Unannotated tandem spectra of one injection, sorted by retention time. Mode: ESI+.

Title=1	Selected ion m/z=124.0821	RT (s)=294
|idx|Mass|abundance|
|:-:|:-:|:-:|
|1|84.0463|999|

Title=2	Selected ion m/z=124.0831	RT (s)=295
|idx|Mass|abundance|
|:-:|:-:|:-:|
|1|124.0850|999|
|2|99.9423|53|
|3|107.0634|44|
|4|116.9699|44|
|5|113.9427|29|

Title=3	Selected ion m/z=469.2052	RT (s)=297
|idx|Mass|abundance|
|:-:|:-:|:-:|
|1|469.2077|999|
|2|467.2242|442|
|3|409.1812|269|
|4|147.1152|254|
|5|162.1317|165|
|6|410.1890|160|
|7|347.1818|144|
|8|403.1449|141|
|9|105.0684|128|
|10|306.0859|115|
|11|349.1591|99|
|12|149.1114|94|
|13|407.1919|92|
|14|313.6608|89|

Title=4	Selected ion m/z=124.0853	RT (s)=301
|idx|Mass|abundance|
|:-:|:-:|:-:|
|1|124.0845|999|
|2|90.9454|124|

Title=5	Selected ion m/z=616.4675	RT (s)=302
|idx|Mass|abundance|
|:-:|:-:|:-:|
|1|383.3330|999|
|2|365.3173|695|
|3|540.0018|695|
|4|290.9285|601|
|5|233.1725|484|
|6|413.9767|460|
|7|212.9106|453|
|8|401.3510|453|
|9|177.0395|445|
|10|477.9948|445|
|11|393.9669|429|
|12|611.3137|429|
|13|559.3549|390|
|14|299.1387|382|

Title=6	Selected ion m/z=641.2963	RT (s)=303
|idx|Mass|abundance|
|:-:|:-:|:-:|
|1|343.1320|999|
|2|344.1320|120|
|3|437.5267|110|
|4|450.8101|108|
|5|639.3121|98|
|6|391.1462|95|
|7|95.0450|90|
|8|597.2847|88|
|9|243.1521|85|
|10|177.1107|83|
|11|278.9653|78|
|12|522.0838|78|
|13|305.0368|75|
|14|346.1700|70|

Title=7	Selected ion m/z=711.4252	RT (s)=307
|idx|Mass|abundance|
|:-:|:-:|:-:|
|1|413.2638|999|
|2|414.2662|476|
|3|709.3904|187|
|4|708.3737|160|
|5|658.7213|154|
|6|709.4820|121|
|7|356.2660|118|
|8|414.1849|113|
|9|161.1354|102|
|10|378.1621|102|
|11|120.0805|99|
|12|318.1054|99|
|13|415.1637|99|
|14|660.2625|94|

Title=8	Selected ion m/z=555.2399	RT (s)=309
|idx|Mass|abundance|
|:-:|:-:|:-:|
|1|555.2463|999|
|2|553.2597|482|
|3|173.1293|208|
|4|495.2252|163|
|5|553.3088|146|
|6|433.2170|123|
|7|407.2010|117|
|8|492.0256|117|
|9|450.2095|114|
|10|211.9335|97|
|11|139.1492|94|
|12|373.2115|91|
|13|181.0870|88|
|14|496.2159|88|

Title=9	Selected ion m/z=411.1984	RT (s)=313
|idx|Mass|abundance|
|:-:|:-:|:-:|
|1|411.1947|999|
|2|409.2238|260|
|3|351.1719|233|
|4|149.1326|127|
|5|98.9913|103|
|6|119.0829|87|
|7|400.3019|87|
|8|349.2023|84|
|9|408.2328|84|
|10|101.0583|79|
|11|85.0994|73|
|12|343.1160|73|
|13|108.0875|70|
|14|141.0894|70|

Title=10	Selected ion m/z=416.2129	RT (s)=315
|idx|Mass|abundance|
|:-:|:-:|:-:|
|1|119.0838|999|
|2|120.0859|124|
|3|391.1522|81|
|4|135.0779|78|
|5|416.2134|52|
|6|129.0525|48|
|7|147.0644|41|
|8|381.3158|36|
|9|133.0577|33|
|10|414.1602|31|
|11|203.1472|29|
|12|355.1541|28|
|13|103.0512|26|
|14|380.1384|26|

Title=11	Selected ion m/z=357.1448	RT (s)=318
|idx|Mass|abundance|
|:-:|:-:|:-:|
|1|357.1457|999|
|2|331.1964|80|
|3|314.1849|77|
|4|355.2397|75|
|5|185.0208|61|
|6|193.1188|61|
|7|119.0814|55|
|8|203.1117|55|
|9|218.1747|55|
|10|180.8659|45|
|11|350.2044|45|
|12|159.0130|41|
|13|332.1936|41|
|14|355.3336|41|

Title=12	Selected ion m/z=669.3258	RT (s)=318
|idx|Mass|abundance|
|:-:|:-:|:-:|
|1|357.1447|999|
|2|358.1536|246|
|3|357.1066|141|
|4|131.0718|99|
|5|343.1255|73|
|6|335.1607|71|
|7|171.1162|67|
|8|161.0848|65|
|9|174.9179|63|
|10|117.0676|61|
|11|514.1807|61|
|12|136.0585|59|
|13|339.2730|59|
|14|359.1732|57|

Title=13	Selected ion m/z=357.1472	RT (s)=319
|idx|Mass|abundance|
|:-:|:-:|:-:|
|1|357.1464|999|
|2|332.1809|82|
|3|152.0665|78|
|4|339.2336|76|
|5|295.1689|67|
|6|315.1849|63|
|7|105.0721|50|
|8|259.9632|47|
|9|86.0443|45|
|10|197.0945|45|
|11|213.1569|41|
|12|222.9858|41|
|13|271.1544|41|
|14|297.1610|41|

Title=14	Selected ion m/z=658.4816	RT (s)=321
|idx|Mass|abundance|
|:-:|:-:|:-:|
|1|117.0901|999|
|2|175.1308|754|
|3|233.1723|481|
|4|343.1225|275|
|5|101.0951|196|
|6|349.2486|169|
|7|541.4009|136|
|8|234.1765|123|
|9|655.3259|120|
|10|77.0568|116|
|11|353.1872|116|
|12|427.3598|116|
|13|656.3326|116|
|14|629.2989|113|

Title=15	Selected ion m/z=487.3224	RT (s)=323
|idx|Mass|abundance|
|:-:|:-:|:-:|
|1|487.3286|999|
|2|426.1405|194|
|3|413.2544|145|
|4|466.1068|108|
|5|187.1448|106|
|6|401.1671|106|
|7|258.9950|98|
|8|191.1784|91|
|9|130.0604|88|
|10|187.0621|88|
|11|304.2240|86|
|12|431.9794|83|
|13|445.1488|81|
|14|355.0781|76|

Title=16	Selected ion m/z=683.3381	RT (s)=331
|idx|Mass|abundance|
|:-:|:-:|:-:|
|1|371.1616|999|
|2|357.1441|912|
|3|335.1666|221|
|4|372.1591|201|
|5|358.1470|178|
|6|681.2968|178|
|7|373.1653|154|
|8|621.2932|134|
|9|681.3290|131|
|10|573.0738|114|
|11|337.1662|111|
|12|679.4301|107|
|13|212.1449|101|
|14|247.2112|97|

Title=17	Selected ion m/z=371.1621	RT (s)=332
|idx|Mass|abundance|
|:-:|:-:|:-:|
|1|371.1631|999|
|2|328.2024|164|
|3|270.2397|76|
|4|363.2115|73|
|5|280.2496|71|
|6|369.2897|71|
|7|151.1071|62|
|8|257.1318|62|
|9|345.2090|60|
|10|145.1048|58|
|11|330.1942|53|
|12|230.1963|51|
|13|305.1813|49|
|14|246.1481|47|

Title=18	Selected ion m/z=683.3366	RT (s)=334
|idx|Mass|abundance|
|:-:|:-:|:-:|
|1|371.1623|999|
|2|357.1408|844|
|3|372.1707|272|
|4|681.2898|182|
|5|358.1562|155|
|6|335.1583|148|
|7|140.9944|131|
|8|245.0794|114|
|9|645.0500|114|
|10|304.6989|111|
|11|373.1732|111|
|12|121.0668|108|
|13|477.7294|108|
|14|616.0873|108|

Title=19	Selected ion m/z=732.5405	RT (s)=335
|idx|Mass|abundance|
|:-:|:-:|:-:|
|1|732.5480|999|
|2|117.0896|375|
|3|131.0670|349|
|4|432.2457|268|
|5|401.1634|255|
|6|715.5216|255|
|7|203.1197|241|
|8|691.0405|241|
|9|321.0135|228|
|10|641.8529|215|
|11|177.1121|208|
|12|555.3724|194|
|13|171.1153|188|
|14|199.1279|181|

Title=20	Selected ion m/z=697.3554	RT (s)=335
|idx|Mass|abundance|
|:-:|:-:|:-:|
|1|371.1642|999|
|2|335.1659|281|
|3|357.1546|161|
|4|349.1812|155|
|5|372.1626|117|
|6|387.1338|114|
|7|101.0938|111|
|8|486.3120|111|
|9|215.1569|98|
|10|383.1388|98|
|11|357.0157|95|
|12|177.1122|92|
|13|369.0610|92|
|14|397.2973|89|

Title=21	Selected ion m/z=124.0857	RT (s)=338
|idx|Mass|abundance|
|:-:|:-:|:-:|
|1|124.0853|999|
|2|84.9574|64|
|3|99.9434|55|
|4|83.0610|44|

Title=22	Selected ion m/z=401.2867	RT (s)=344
|idx|Mass|abundance|
|:-:|:-:|:-:|
|1|401.2870|999|
|2|239.1238|120|
|3|354.0158|103|
|4|399.2802|103|
|5|192.9934|100|
|6|141.1188|86|
|7|163.1434|86|
|8|388.0258|83|
|9|145.0599|80|
|10|399.2406|80|
|11|341.2344|73|
|12|355.9502|73|
|13|149.0268|70|
|14|297.1706|70|

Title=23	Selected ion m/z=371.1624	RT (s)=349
|idx|Mass|abundance|
|:-:|:-:|:-:|
|1|346.2102|999|
|2|350.2690|733|
|3|369.3094|711|
|4|172.0149|666|
|5|124.0888|644|
|6|287.1507|600|
|7|85.0272|577|
|8|128.0309|511|
|9|319.2065|466|
|10|349.0036|466|
|11|283.2625|444|
|12|288.1543|422|
|13|311.1996|422|

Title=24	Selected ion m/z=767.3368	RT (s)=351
|idx|Mass|abundance|
|:-:|:-:|:-:|
|1|767.3440|999|
|2|157.0972|162|
|3|709.3211|162|
|4|707.3409|157|
|5|588.2902|154|
|6|467.2406|151|
|7|743.3877|131|
|8|187.1145|126|
|9|327.2414|120|
|10|259.1746|115|
|11|403.2178|95|
|12|763.3449|95|
|13|728.3661|92|
|14|527.2554|87|

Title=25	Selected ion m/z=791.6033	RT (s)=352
|idx|Mass|abundance|
|:-:|:-:|:-:|
|1|791.5938|999|
|2|175.1290|795|
|3|117.0887|716|
|4|349.2623|472|
|5|481.2722|346|
|6|363.2441|338|
|7|743.3010|330|
|8|233.1706|307|
|9|683.3116|299|
|10|240.0391|291|
|11|454.3266|275|
|12|221.2279|268|
|13|725.8293|260|
|14|456.3076|236|

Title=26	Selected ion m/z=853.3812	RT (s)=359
|idx|Mass|abundance|
|:-:|:-:|:-:|
|1|853.3774|999|
|2|675.3652|187|
|3|131.0851|166|
|4|674.3288|149|
|5|439.2236|146|
|6|798.4753|142|
|7|385.1803|139|
|8|794.3661|139|
|9|264.1609|135|
|10|793.3790|132|
|11|144.0748|125|
|12|173.1332|114|
|13|673.3138|104|
|14|179.0148|101|

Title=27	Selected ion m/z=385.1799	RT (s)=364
|idx|Mass|abundance|
|:-:|:-:|:-:|
|1|385.1750|999|
|2|286.1596|111|
|3|383.2531|82|
|4|347.2446|79|
|5|95.0800|77|
|6|158.0916|63|
|7|164.0685|58|
|8|307.9984|58|
|9|371.2347|55|
|10|323.2133|53|
|11|339.8827|53|
|12|179.1451|51|
|13|303.0788|51|
|14|227.1751|48|

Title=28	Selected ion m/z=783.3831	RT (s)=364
|idx|Mass|abundance|
|:-:|:-:|:-:|
|1|783.3793|999|
|2|781.4018|338|
|3|721.3670|324|
|4|724.3488|271|
|5|663.3329|200|
|6|385.1762|194|
|7|423.2596|177|
|8|723.3529|147|
|9|345.2208|144|
|10|363.2211|130|
|11|483.2637|130|
|12|213.1564|120|
|13|197.1349|114|
|14|581.3265|114|

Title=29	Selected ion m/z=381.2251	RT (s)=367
|idx|Mass|abundance|
|:-:|:-:|:-:|
|1|381.2269|999|
|2|359.2254|181|
|3|321.2086|160|
|4|341.2088|160|
|5|311.0099|77|
|6|255.0959|70|
|7|379.1761|68|
|8|288.9019|65|
|9|329.2765|65|
|10|379.3285|65|
|11|317.1705|63|
|12|322.2397|63|
|13|379.2474|63|
|14|85.1028|60|

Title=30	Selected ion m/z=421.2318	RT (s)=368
|idx|Mass|abundance|
|:-:|:-:|:-:|
|1|421.2360|999|
|2|419.1892|166|
|3|415.1985|131|
|4|203.0527|114|
|5|321.1467|108|
|6|387.0554|108|
|7|121.0997|104|
|8|151.0754|101|
|9|295.1054|98|
|10|218.9764|82|
|11|245.2230|82|
|12|91.0624|78|
|13|374.2781|78|
|14|221.0557|75|

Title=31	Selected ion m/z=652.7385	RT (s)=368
|idx|Mass|abundance|
|:-:|:-:|:-:|
|1|133.0847|999|
|2|652.7326|961|
|3|650.7478|597|
|4|177.1115|498|
|5|89.0591|399|
|6|232.1272|385|
|7|645.4112|368|
|8|219.1227|303|
|9|353.1990|300|
|10|276.1584|293|
|11|87.0417|283|
|12|247.2020|262|
|13|650.3639|256|
|14|407.1954|249|

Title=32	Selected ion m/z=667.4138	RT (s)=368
|idx|Mass|abundance|
|:-:|:-:|:-:|
|1|177.1097|999|
|2|665.4210|999|
|3|133.0854|960|
|4|667.4125|812|
|5|247.2049|773|
|6|659.7537|593|
|7|665.7676|593|
|8|660.0876|567|
|9|662.0626|496|
|10|661.7390|445|
|11|287.1447|425|
|12|381.2337|406|
|13|419.2252|406|
|14|665.3536|400|

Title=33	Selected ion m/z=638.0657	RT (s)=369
|idx|Mass|abundance|
|:-:|:-:|:-:|
|1|133.0853|999|
|2|89.0578|680|
|3|638.0597|554|
|4|177.1092|399|
|5|232.1302|277|
|6|87.0438|270|
|7|291.2310|244|
|8|630.7310|206|
|9|636.0727|188|
|10|311.2045|179|
|11|121.0662|168|
|12|451.2238|166|
|13|221.1369|146|
|14|255.1573|144|

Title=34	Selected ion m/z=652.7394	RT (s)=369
|idx|Mass|abundance|
|:-:|:-:|:-:|
|1|652.7329|999|
|2|89.0582|846|
|3|133.0838|750|
|4|650.7525|688|
|5|177.1074|441|
|6|651.0793|418|
|7|247.2041|289|
|8|451.2263|282|
|9|645.4025|272|
|10|254.1465|263|
|11|291.2281|238|
|12|144.0753|230|
|13|265.1665|226|
|14|166.0900|217|

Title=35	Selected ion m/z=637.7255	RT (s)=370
|idx|Mass|abundance|
|:-:|:-:|:-:|
|1|637.7227|999|
|2|133.0856|546|
|3|177.1125|484|
|4|89.0582|357|
|5|636.0741|269|
|6|221.1370|258|
|7|121.0625|241|
|8|291.2308|209|
|9|630.7359|178|
|10|232.1279|173|
|11|166.0892|172|
|12|254.1387|164|
|13|165.0881|159|
|14|85.0983|145|

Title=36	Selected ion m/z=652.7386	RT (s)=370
|idx|Mass|abundance|
|:-:|:-:|:-:|
|1|652.7344|999|
|2|133.0845|973|
|3|650.7444|714|
|4|651.0840|653|
|5|177.1081|616|
|6|89.0575|435|
|7|166.0875|332|
|8|121.0626|324|
|9|311.2012|299|
|10|188.1030|287|
|11|85.0988|277|
|12|221.1370|275|
|13|291.2327|271|
|14|451.2277|249|

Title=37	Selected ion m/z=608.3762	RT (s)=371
|idx|Mass|abundance|
|:-:|:-:|:-:|
|1|89.0581|999|
|2|133.0845|877|
|3|608.3748|633|
|4|177.1111|622|
|5|166.0906|403|
|6|602.7000|403|
|7|247.2065|362|
|8|85.0995|353|
|9|121.0627|298|
|10|451.2305|275|
|11|199.1211|272|
|12|188.1024|268|
|13|221.1371|256|
|14|291.2280|255|

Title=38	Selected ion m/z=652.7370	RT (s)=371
|idx|Mass|abundance|
|:-:|:-:|:-:|
|1|652.7363|999|
|2|133.0855|717|
|3|177.1096|594|
|4|651.0723|525|
|5|89.0579|472|
|6|85.1007|323|
|7|650.7497|305|
|8|291.2282|285|
|9|247.2057|259|
|10|121.0640|233|
|11|166.0906|213|
|12|407.2033|198|
|13|221.1373|197|
|14|646.7373|185|

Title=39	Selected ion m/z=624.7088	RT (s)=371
|idx|Mass|abundance|
|:-:|:-:|:-:|
|1|622.0283|999|
|2|623.0356|245|
|3|624.7002|138|
|4|540.0036|88|
|5|133.0849|79|
|6|89.0583|74|
|7|177.1114|57|
|8|393.9701|40|
|9|144.0757|33|
|10|245.9345|33|
|11|221.1384|30|
|12|617.3751|30|
|13|621.4036|28|
|14|455.9850|28|

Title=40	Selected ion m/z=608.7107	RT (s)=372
|idx|Mass|abundance|
|:-:|:-:|:-:|
|1|133.0845|999|
|2|89.0585|977|
|3|608.7127|832|
|4|177.1102|818|
|5|606.7218|649|
|6|166.0883|536|
|7|221.1384|455|
|8|144.0764|409|
|9|247.2026|399|
|10|85.0985|376|
|11|232.1287|366|
|12|607.0563|331|
|13|291.2318|256|
|14|601.3781|251|

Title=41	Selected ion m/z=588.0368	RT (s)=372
|idx|Mass|abundance|
|:-:|:-:|:-:|
|1|133.0842|999|
|2|89.0584|761|
|3|177.1113|619|
|4|85.0992|294|
|5|121.0634|294|
|6|155.0990|283|
|7|291.2291|283|
|8|221.1390|268|
|9|127.1452|252|
|10|124.0794|237|
|11|146.0918|224|
|12|199.1216|204|
|13|407.2039|201|
|14|87.0415|189|

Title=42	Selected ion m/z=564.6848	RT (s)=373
|idx|Mass|abundance|
|:-:|:-:|:-:|
|1|133.0836|999|
|2|89.0576|959|
|3|177.1097|619|
|4|166.0897|486|
|5|210.1167|364|
|6|85.1005|343|
|7|121.0611|309|
|8|188.1030|297|
|9|165.0902|276|
|10|247.2049|266|
|11|144.0742|250|
|12|311.2026|235|
|13|495.2544|233|
|14|232.1284|228|

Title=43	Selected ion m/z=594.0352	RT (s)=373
|idx|Mass|abundance|
|:-:|:-:|:-:|
|1|89.0579|999|
|2|133.0843|967|
|3|177.1095|798|
|4|594.0414|644|
|5|291.2296|599|
|6|451.2266|540|
|7|588.0256|404|
|8|165.0880|363|
|9|232.1303|319|
|10|85.0995|315|
|11|247.2013|280|
|12|243.1531|270|
|13|121.0638|260|
|14|311.1988|248|

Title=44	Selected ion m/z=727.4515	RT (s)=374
|idx|Mass|abundance|
|:-:|:-:|:-:|
|1|724.9601|999|
|2|725.4614|878|
|3|89.0581|268|
|4|133.0836|257|
|5|177.1103|257|
|6|291.2292|205|
|7|87.0430|169|
|8|221.1360|140|
|9|131.0670|112|
|10|247.2044|102|
|11|724.4844|99|
|12|144.0762|91|
|13|451.2257|82|
|14|265.1614|78|

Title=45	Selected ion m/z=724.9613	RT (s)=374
|idx|Mass|abundance|
|:-:|:-:|:-:|
|1|724.9606|999|
|2|89.0583|312|
|3|133.0846|299|
|4|722.4802|255|
|5|177.1110|235|
|6|722.9885|192|
|7|221.1371|133|
|8|716.4479|127|
|9|291.2311|109|
|10|716.9450|84|
|11|713.9670|81|
|12|247.2042|77|
|13|166.0877|70|
|14|121.0622|69|

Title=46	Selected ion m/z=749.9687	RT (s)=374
|idx|Mass|abundance|
|:-:|:-:|:-:|
|1|747.4725|999|
|2|746.9733|833|
|3|747.9781|489|
|4|133.0850|271|
|5|177.1118|260|
|6|89.0587|241|
|7|247.2042|166|
|8|738.4579|109|
|9|291.2289|104|
|10|738.9604|99|
|11|243.1527|98|
|12|199.1255|97|
|13|265.1598|94|
|14|147.0774|84|

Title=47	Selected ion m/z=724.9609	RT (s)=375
|idx|Mass|abundance|
|:-:|:-:|:-:|
|1|724.9592|999|
|2|722.4853|311|
|3|722.9822|254|
|4|133.0844|226|
|5|177.1092|176|
|6|89.0583|142|
|7|291.2299|108|
|8|247.2048|100|
|9|713.9718|90|
|10|199.1248|85|
|11|716.4531|79|
|12|716.9462|76|
|13|221.1381|75|
|14|714.4702|70|

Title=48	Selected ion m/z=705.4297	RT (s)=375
|idx|Mass|abundance|
|:-:|:-:|:-:|
|1|705.4235|999|
|2|702.9452|610|
|3|703.4457|526|
|4|89.0580|175|
|5|177.1110|172|
|6|133.0835|165|
|7|694.4344|123|
|8|247.2059|74|
|9|694.9360|71|
|10|291.2321|59|
|11|221.1372|53|
|12|243.1512|48|
|13|121.0621|40|
|14|199.1245|39|

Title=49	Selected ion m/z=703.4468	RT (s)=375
|idx|Mass|abundance|
|:-:|:-:|:-:|
|1|703.4485|999|
|2|89.0585|334|
|3|700.4661|318|
|4|133.0827|311|
|5|700.9723|296|
|6|177.1108|263|
|7|221.1367|170|
|8|247.2034|144|
|9|291.2318|129|
|10|694.4304|116|
|11|701.4662|110|
|12|87.0428|86|
|13|692.4542|85|
|14|694.9409|84|

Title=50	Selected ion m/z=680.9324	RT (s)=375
|idx|Mass|abundance|
|:-:|:-:|:-:|
|1|680.9319|999|
|2|89.0579|548|
|3|133.0848|449|
|4|177.1107|377|
|5|291.2275|352|
|6|678.4594|274|
|7|672.4218|256|
|8|247.2062|224|
|9|678.9512|218|
|10|85.0999|184|
|11|121.0647|168|
|12|221.1379|164|
|13|155.0981|163|
|14|87.0430|139|

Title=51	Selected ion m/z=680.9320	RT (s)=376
|idx|Mass|abundance|
|:-:|:-:|:-:|
|1|680.9323|999|
|2|678.4543|373|
|3|177.1107|327|
|4|678.9568|326|
|5|133.0838|300|
|6|89.0585|278|
|7|291.2323|179|
|8|669.9458|148|
|9|247.2034|135|
|10|672.4185|120|
|11|221.1368|117|
|12|673.4254|91|
|13|265.1617|88|
|14|87.0413|86|

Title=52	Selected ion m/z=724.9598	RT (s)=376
|idx|Mass|abundance|
|:-:|:-:|:-:|
|1|724.9582|999|
|2|722.9838|376|
|3|722.4795|291|
|4|89.0588|208|
|5|177.1112|191|
|6|133.0844|165|
|7|247.2042|119|
|8|716.4484|109|
|9|407.2029|80|
|10|265.1672|76|
|11|716.9468|73|
|12|713.9742|72|
|13|291.2285|71|
|14|221.1366|71|

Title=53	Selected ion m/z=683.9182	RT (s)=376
|idx|Mass|abundance|
|:-:|:-:|:-:|
|1|683.9125|999|
|2|680.9339|594|
|3|681.4343|499|
|4|681.9363|234|
|5|89.0583|192|
|6|133.0850|159|
|7|177.1109|147|
|8|221.1360|112|
|9|247.2052|86|
|10|672.4208|71|
|11|672.9242|68|
|12|265.1620|66|
|13|291.2327|61|
|14|243.1500|54|

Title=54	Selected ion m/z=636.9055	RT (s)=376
|idx|Mass|abundance|
|:-:|:-:|:-:|
|1|636.9069|999|
|2|89.0583|293|
|3|133.0845|274|
|4|628.3920|213|
|5|634.4255|190|
|6|177.1102|188|
|7|634.9288|181|
|8|221.1362|170|
|9|291.2301|150|
|10|628.8975|127|
|11|626.4172|110|
|12|625.9133|102|
|13|247.2027|91|
|14|165.0885|82|

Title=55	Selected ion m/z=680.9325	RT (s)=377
|idx|Mass|abundance|
|:-:|:-:|:-:|
|1|680.9329|999|
|2|133.0849|300|
|3|89.0577|298|
|4|678.4542|268|
|5|291.2308|184|
|6|678.9564|153|
|7|177.1092|139|
|8|247.2048|115|
|9|221.1377|111|
|10|669.9420|100|
|11|243.1478|98|
|12|87.0421|88|
|13|199.1238|84|
|14|672.9202|81|

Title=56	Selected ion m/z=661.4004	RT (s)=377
|idx|Mass|abundance|
|:-:|:-:|:-:|
|1|661.3981|999|
|2|658.9196|360|
|3|659.4208|258|
|4|133.0836|169|
|5|89.0576|100|
|6|177.1104|88|
|7|650.9046|67|
|8|247.2055|64|
|9|221.1361|62|
|10|650.4097|57|
|11|291.2251|54|
|12|121.0640|48|
|13|199.1262|48|
|14|311.1978|45|

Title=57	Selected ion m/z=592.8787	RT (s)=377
|idx|Mass|abundance|
|:-:|:-:|:-:|
|1|592.8790|999|
|2|133.0844|508|
|3|89.0580|451|
|4|177.1107|314|
|5|584.3657|284|
|6|291.2332|217|
|7|247.2059|203|
|8|590.9043|203|
|9|584.8692|180|
|10|581.8835|177|
|11|199.1239|157|
|12|144.0749|148|
|13|166.0877|148|
|14|221.1357|147|

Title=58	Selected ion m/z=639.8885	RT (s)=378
|idx|Mass|abundance|
|:-:|:-:|:-:|
|1|639.8839|999|
|2|636.9038|724|
|3|637.4119|429|
|4|133.0844|288|
|5|89.0581|247|
|6|637.9065|184|
|7|177.1104|170|
|8|628.3970|134|
|9|188.1028|100|
|10|628.8904|99|
|11|121.0659|90|
|12|579.3135|85|
|13|85.0998|78|
|14|265.1660|78|

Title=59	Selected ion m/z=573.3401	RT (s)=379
|idx|Mass|abundance|
|:-:|:-:|:-:|
|1|573.3443|999|
|2|133.0841|201|
|3|570.8683|189|
|4|89.0578|167|
|5|177.1111|131|
|6|571.3652|124|
|7|562.3589|95|
|8|247.2034|89|
|9|291.2304|75|
|10|499.7860|68|
|11|562.8559|67|
|12|563.3557|65|
|13|243.1545|61|
|14|254.1514|61|

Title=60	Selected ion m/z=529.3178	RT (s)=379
|idx|Mass|abundance|
|:-:|:-:|:-:|
|1|529.3177|999|
|2|133.0850|173|
|3|89.0578|140|
|4|518.3288|129|
|5|177.1116|124|
|6|455.2532|103|
|7|526.8422|99|
|8|527.3401|91|
|9|121.0620|65|
|10|85.0982|57|
|11|518.8268|50|
|12|451.2272|42|
|13|526.6484|40|
|14|311.2050|40|

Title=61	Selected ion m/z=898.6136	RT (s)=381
|idx|Mass|abundance|
|:-:|:-:|:-:|
|1|898.6166|999|
|2|133.0870|302|
|3|89.0574|222|
|4|291.2335|176|
|5|85.0996|137|
|6|895.5670|137|
|7|121.0624|109|
|8|896.5038|96|
|9|895.4633|85|
|10|895.5081|82|
|11|177.1080|80|
|12|247.2076|79|
|13|163.1188|73|
|14|527.2971|70|

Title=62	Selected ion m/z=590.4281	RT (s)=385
|idx|Mass|abundance|
|:-:|:-:|:-:|
|1|590.4300|999|
|2|133.0846|402|
|3|573.4020|371|
|4|247.2038|225|
|5|165.0902|175|
|6|89.0579|168|
|7|574.4037|164|
|8|291.2281|163|
|9|177.1117|133|
|10|447.2574|127|
|11|221.1384|111|
|12|209.1170|100|
|13|103.0344|87|
|14|587.4038|77|

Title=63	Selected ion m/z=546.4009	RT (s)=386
|idx|Mass|abundance|
|:-:|:-:|:-:|
|1|546.4031|999|
|2|529.3765|825|
|3|89.0585|357|
|4|530.3794|330|
|5|247.2045|254|
|6|121.0623|223|
|7|165.0893|219|
|8|133.0850|210|
|9|291.2249|192|
|10|248.2087|156|
|11|109.0995|152|
|12|209.1129|149|
|13|90.8819|143|
|14|149.0950|143|

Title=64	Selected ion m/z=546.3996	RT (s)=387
|idx|Mass|abundance|
|:-:|:-:|:-:|
|1|546.4040|999|
|2|529.3692|861|
|3|133.0835|320|
|4|89.0575|303|
|5|247.2024|287|
|6|291.2307|246|
|7|403.2330|246|
|8|121.0609|244|
|9|85.0996|171|
|10|530.3672|170|
|11|221.1369|165|
|12|265.1620|114|
|13|134.0894|94|
|14|165.0879|94|

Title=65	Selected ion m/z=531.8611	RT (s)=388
|idx|Mass|abundance|
|:-:|:-:|:-:|
|1|133.0854|999|
|2|531.8596|536|
|3|89.0567|377|
|4|521.3902|354|
|5|177.1098|328|
|6|231.2087|265|
|7|188.1025|262|
|8|523.8461|213|
|9|247.2030|202|
|10|199.1239|193|
|11|243.1537|184|
|12|169.2005|164|
|13|232.1254|164|
|14|428.2684|161|

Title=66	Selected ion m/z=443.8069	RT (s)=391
|idx|Mass|abundance|
|:-:|:-:|:-:|
|1|89.0584|999|
|2|351.2021|884|
|3|166.0896|513|
|4|144.0754|369|
|5|133.0855|366|
|6|85.0995|358|
|7|177.1094|306|
|8|254.1412|276|
|9|232.1305|273|
|10|210.1159|240|
|11|272.2014|232|
|12|188.1003|221|
|13|435.2964|197|
|14|289.1569|186|

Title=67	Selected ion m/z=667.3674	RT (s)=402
|idx|Mass|abundance|
|:-:|:-:|:-:|
|1|667.3622|999|
|2|664.4667|251|
|3|665.3892|199|
|4|607.3510|154|
|5|547.3271|139|
|6|428.3068|137|
|7|548.3335|132|
|8|664.3704|110|
|9|663.4564|108|
|10|102.0684|97|
|11|488.3087|95|
|12|363.2112|93|
|13|545.3508|93|
|14|487.3089|86|

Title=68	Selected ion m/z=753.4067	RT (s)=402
|idx|Mass|abundance|
|:-:|:-:|:-:|
|1|753.4089|999|
|2|751.5211|679|
|3|751.4210|329|
|4|693.3854|193|
|5|633.3567|134|
|6|513.3172|87|
|7|750.4326|84|
|8|573.3307|83|
|9|451.3137|81|
|10|694.3958|81|
|11|514.3625|58|
|12|627.8367|56|
|13|80.0528|55|
|14|299.2401|52|

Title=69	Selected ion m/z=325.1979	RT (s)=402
|idx|Mass|abundance|
|:-:|:-:|:-:|
|1|325.1949|999|
|2|98.9868|136|
|3|77.0047|125|
|4|93.0672|78|
|5|323.1138|78|
|6|149.0728|75|
|7|323.2677|75|
|8|282.2841|58|
|9|323.2366|52|
|10|310.3074|46|

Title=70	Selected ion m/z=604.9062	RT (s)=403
|idx|Mass|abundance|
|:-:|:-:|:-:|
|1|604.9150|999|
|2|133.0851|643|
|3|177.1135|564|
|4|596.3956|509|
|5|89.0585|502|
|6|596.8986|405|
|7|188.1007|386|
|8|83.0869|349|
|9|90.0594|349|
|10|602.4097|337|
|11|115.0710|257|
|12|585.4433|257|
|13|593.9162|245|
|14|274.7053|233|

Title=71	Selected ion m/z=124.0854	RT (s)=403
|idx|Mass|abundance|
|:-:|:-:|:-:|
|1|124.0851|999|
|2|83.0586|24|
|3|109.9432|24|
|4|105.0426|16|

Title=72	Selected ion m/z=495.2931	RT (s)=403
|idx|Mass|abundance|
|:-:|:-:|:-:|
|1|495.2961|999|
|2|375.2547|262|
|3|493.3180|150|
|4|436.2793|102|
|5|177.1597|89|
|6|435.2816|87|
|7|188.1071|85|
|8|435.2554|83|
|9|233.2177|77|
|10|278.9883|69|
|11|333.1871|69|
|12|384.7314|69|
|13|218.0672|66|
|14|379.2016|64|

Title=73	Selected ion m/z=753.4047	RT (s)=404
|idx|Mass|abundance|
|:-:|:-:|:-:|
|1|753.3997|999|
|2|751.5208|604|
|3|693.3885|331|
|4|751.4025|294|
|5|157.1214|177|
|6|694.3817|140|
|7|633.3734|120|
|8|199.1375|118|
|9|631.3876|113|
|10|219.1240|109|
|11|513.3270|102|
|12|571.3557|100|
|13|201.1597|94|
|14|694.7899|94|

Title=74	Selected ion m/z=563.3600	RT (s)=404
|idx|Mass|abundance|
|:-:|:-:|:-:|
|1|563.3588|999|
|2|561.3849|340|
|3|89.0589|244|
|4|560.8759|227|
|5|552.3676|148|
|6|177.1095|99|
|7|552.8624|99|
|8|166.0865|65|
|9|221.1379|63|
|10|133.0844|60|
|11|210.1108|54|
|12|254.1409|48|
|13|333.1851|44|
|14|345.2417|44|

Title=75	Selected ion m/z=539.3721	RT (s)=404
|idx|Mass|abundance|
|:-:|:-:|:-:|
|1|133.0845|999|
|2|89.0584|784|
|3|177.1114|713|
|4|539.3724|701|
|5|530.3540|471|
|6|144.0771|328|
|7|232.1347|320|
|8|221.1417|294|
|9|276.1388|290|
|10|527.8813|279|
|11|530.8513|275|
|12|265.1655|249|
|13|439.2517|245|
|14|439.7584|245|

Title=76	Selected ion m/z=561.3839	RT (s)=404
|idx|Mass|abundance|
|:-:|:-:|:-:|
|1|561.3874|999|
|2|133.0845|860|
|3|89.0592|485|
|4|552.8712|375|
|5|552.3680|368|
|6|144.0771|224|
|7|549.8879|219|
|8|177.1109|169|
|9|295.6965|147|
|10|421.2403|117|
|11|117.0876|114|
|12|222.1348|114|
|13|559.3875|114|
|14|323.7516|112|

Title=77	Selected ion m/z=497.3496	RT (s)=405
|idx|Mass|abundance|
|:-:|:-:|:-:|
|1|495.2969|999|
|2|177.1110|411|
|3|89.0581|317|
|4|133.0855|312|
|5|166.0884|233|
|6|188.1014|227|
|7|221.1416|209|
|8|395.2294|203|
|9|435.2642|181|
|10|494.8492|172|
|11|102.0667|143|
|12|155.0981|143|
|13|486.3276|113|
|14|183.2109|91|

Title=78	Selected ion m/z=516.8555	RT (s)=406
|idx|Mass|abundance|
|:-:|:-:|:-:|
|1|133.0846|999|
|2|89.0584|946|
|3|508.8404|771|
|4|508.3435|577|
|5|417.2413|574|
|6|177.1109|498|
|7|188.1039|367|
|8|166.0868|362|
|9|516.8575|348|
|10|276.1525|318|
|11|221.1356|292|
|12|254.1476|256|
|13|117.0889|248|
|14|210.1158|237|

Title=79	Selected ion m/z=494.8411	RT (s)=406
|idx|Mass|abundance|
|:-:|:-:|:-:|
|1|89.0576|999|
|2|133.0837|899|
|3|486.3275|781|
|4|177.1113|756|
|5|395.2208|739|
|6|166.0887|395|
|7|232.1291|395|
|8|210.1177|295|
|9|384.2408|248|
|10|494.8447|227|
|11|493.3170|201|
|12|301.2177|194|
|13|102.0664|192|
|14|85.0990|182|

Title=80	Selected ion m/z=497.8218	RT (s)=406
|idx|Mass|abundance|
|:-:|:-:|:-:|
|1|497.8214|999|
|2|495.2918|338|
|3|133.0834|284|
|4|89.0583|274|
|5|486.3305|251|
|6|232.1277|239|
|7|177.1120|203|
|8|496.2867|137|
|9|395.7309|121|
|10|166.0852|92|
|11|144.0724|88|
|12|210.1118|87|
|13|375.2448|86|
|14|435.2631|86|

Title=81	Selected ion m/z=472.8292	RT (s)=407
|idx|Mass|abundance|
|:-:|:-:|:-:|
|1|89.0585|999|
|2|133.0838|683|
|3|464.3156|419|
|4|464.8182|378|
|5|177.1093|298|
|6|373.2085|264|
|7|210.1163|239|
|8|188.0983|207|
|9|155.0963|197|
|10|144.0746|190|
|11|373.7202|169|
|12|85.0993|165|
|13|221.1403|161|
|14|254.1430|160|

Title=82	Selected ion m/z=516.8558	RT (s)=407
|idx|Mass|abundance|
|:-:|:-:|:-:|
|1|417.2393|999|
|2|89.0584|980|
|3|188.1002|787|
|4|117.0881|677|
|5|177.1098|649|
|6|508.3382|621|
|7|133.0859|548|
|8|210.1153|548|
|9|301.2085|327|
|10|509.3489|309|
|11|515.3380|290|
|12|345.2396|281|
|13|323.2344|258|
|14|81.0286|249|

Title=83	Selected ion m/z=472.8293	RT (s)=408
|idx|Mass|abundance|
|:-:|:-:|:-:|
|1|89.0582|999|
|2|464.3158|728|
|3|373.2132|610|
|4|133.0845|480|
|5|177.1098|418|
|6|210.1158|415|
|7|188.1006|350|
|8|472.8299|266|
|9|464.8205|256|
|10|166.0890|229|
|11|276.1557|185|
|12|232.1289|183|
|13|373.7160|164|
|14|183.2111|151|

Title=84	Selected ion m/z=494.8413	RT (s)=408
|idx|Mass|abundance|
|:-:|:-:|:-:|
|1|89.0586|999|
|2|486.8273|590|
|3|395.2232|479|
|4|210.1221|416|
|5|133.0824|409|
|6|177.1100|395|
|7|484.3486|364|
|8|144.0770|333|
|9|494.8401|302|
|10|481.2545|281|
|11|433.2946|274|
|12|134.0901|267|
|13|221.1401|253|
|14|493.3152|250|

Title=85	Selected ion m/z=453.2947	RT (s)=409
|idx|Mass|abundance|
|:-:|:-:|:-:|
|1|453.2925|999|
|2|89.0583|265|
|3|351.1970|78|
|4|442.3034|60|
|5|133.0851|59|
|6|177.1099|56|
|7|144.0756|54|
|8|188.1006|37|
|9|210.1172|32|
|10|442.8004|29|
|11|134.0899|28|
|12|166.0923|28|
|13|232.1298|23|
|14|85.0982|20|

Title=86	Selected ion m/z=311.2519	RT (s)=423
|idx|Mass|abundance|
|:-:|:-:|:-:|
|1|311.2545|999|
|2|109.1010|133|
|3|309.1208|130|
|4|275.2726|91|
|5|223.1996|84|
|6|309.2224|78|
|7|83.0879|71|
|8|153.1260|71|
|9|195.1689|71|
|10|181.0755|65|
|11|186.1055|65|
|12|269.0701|62|
|13|286.9796|62|
|14|293.2895|58|

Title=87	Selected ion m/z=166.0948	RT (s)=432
|idx|Mass|abundance|
|:-:|:-:|:-:|
|1|124.0856|999|
|2|166.0939|415|
|3|107.0572|86|
|4|148.0882|86|
|5|156.1011|86|
|6|125.0799|73|
|7|148.0714|65|
|8|150.0695|58|
|9|90.9461|55|

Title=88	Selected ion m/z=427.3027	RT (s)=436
|idx|Mass|abundance|
|:-:|:-:|:-:|
|1|427.3023|999|
|2|166.0853|214|
|3|120.0789|155|
|4|149.0576|56|
|5|369.3116|35|
|6|245.2219|34|
|7|357.0743|29|
|8|95.0866|25|
|9|293.2995|25|
|10|150.0388|20|
|11|219.1087|18|
|12|270.0795|18|
|13|380.2826|18|
|14|83.0843|17|

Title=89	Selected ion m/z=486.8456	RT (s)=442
|idx|Mass|abundance|
|:-:|:-:|:-:|
|1|89.0581|999|
|2|133.0844|705|
|3|478.3279|492|
|4|373.2150|465|
|5|188.1022|458|
|6|478.8368|311|
|7|177.1109|309|
|8|221.1376|250|
|9|293.2195|237|
|10|315.2328|225|
|11|124.0766|215|
|12|155.1843|198|
|13|85.1006|190|
|14|373.7121|183|

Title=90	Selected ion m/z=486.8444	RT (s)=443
|idx|Mass|abundance|
|:-:|:-:|:-:|
|1|373.2117|999|
|2|89.0582|790|
|3|133.0851|687|
|4|166.0910|612|
|5|211.2441|510|
|6|221.1323|430|
|7|478.3313|408|
|8|232.1321|365|
|9|343.3275|360|
|10|329.1809|354|
|11|478.8318|311|
|12|243.1515|306|
|13|99.1119|301|
|14|362.2266|290|

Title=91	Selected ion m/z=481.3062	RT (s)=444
|idx|Mass|abundance|
|:-:|:-:|:-:|
|1|481.3069|999|
|2|89.0633|219|
|3|133.0841|155|
|4|221.1331|149|
|5|239.2390|129|
|6|299.2898|129|
|7|283.2628|117|
|8|459.7275|111|
|9|370.7261|105|
|10|85.1029|102|
|11|249.7897|93|
|12|172.0826|91|
|13|342.2496|91|
|14|265.1623|88|

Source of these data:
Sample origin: Homo sapiens
Instrument: maXis
Study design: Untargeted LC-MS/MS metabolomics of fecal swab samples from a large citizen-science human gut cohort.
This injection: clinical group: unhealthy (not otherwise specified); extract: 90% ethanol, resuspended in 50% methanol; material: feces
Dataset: AmericanGut3K dataset
Accession: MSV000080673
